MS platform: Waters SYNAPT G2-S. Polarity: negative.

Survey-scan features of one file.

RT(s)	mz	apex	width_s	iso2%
569	253.217	1.2e4	3	-
570	303.233	1.3e4	5	-
570	403.159	6.2e3	5	-
576	379.159	2.1e5	4	5
576	279.233	1.1e5	3	-
576	347.221	7.2e3	4	-
576	377.165	6.9e3	4	-
581	341.143	2.3e4	5	6
586	367.159	7.1e3	8	7
588	317.176	1.5e4	15	-
599	355.159	1.4e5	4	5
599	255.233	5.8e3	4	-
602	381.175	1.3e5	4	6
602	281.249	2.3e4	3	-
611	369.175	8.2e3	4	8
612	331.192	5.9e3	11	3
619	265.148	5.1e4	12	4
619	369.175	6.3e3	6	-
639	297.154	3.5e4	13	5
640	309.175	2.0e4	9	-
641	383.191	6.9e4	4	6
642	279.164	5.4e3	12	6
647	321.175	5.5e3	13	-
651	353.201	1.2e4	9	6
657	397.228	6.0e3	10	6
658	421.228	4.3e4	9	6
661	311.169	1.1e5	15	5
663	293.180	5.3e4	9	5
684	337.206	8.4e3	10	-
686	325.185	5.5e4	19	-
689	326.188	9.0e3	20	-
719	339.201	1.5e4	24	-
798	199.997	7.8e4	3	-
798	321.044	5.5e4	3	-
798	422.984	4.4e4	4	8
798	438.958	2.4e4	4	16
798	207.994	1.7e4	3	-
798	337.039	1.6e4	3	-
798	353.034	1.4e4	3	-
798	200.995	1.0e4	3	-
798	134.894	9.3e3	3	-
798	401.002	9.2e3	3	10
798	215.992	9.1e3	3	-
798	438.979	8.0e3	3	-
798	213.976	7.8e3	3	-
798	454.953	6.9e3	3	19
798	454.974	6.6e3	3	-
798	173.997	6.5e3	3	-
798	470.947	5.4e3	3	-
798	320.037	5.4e3	3	-
798	205.979	5.3e3	3	-
799	112.985	5.3e3	3	-
802	174.956	2.4e4	5	-
802	130.966	6.7e3	4	-
810	199.997	8.2e3	9	-
812	190.928	6.8e3	10	-
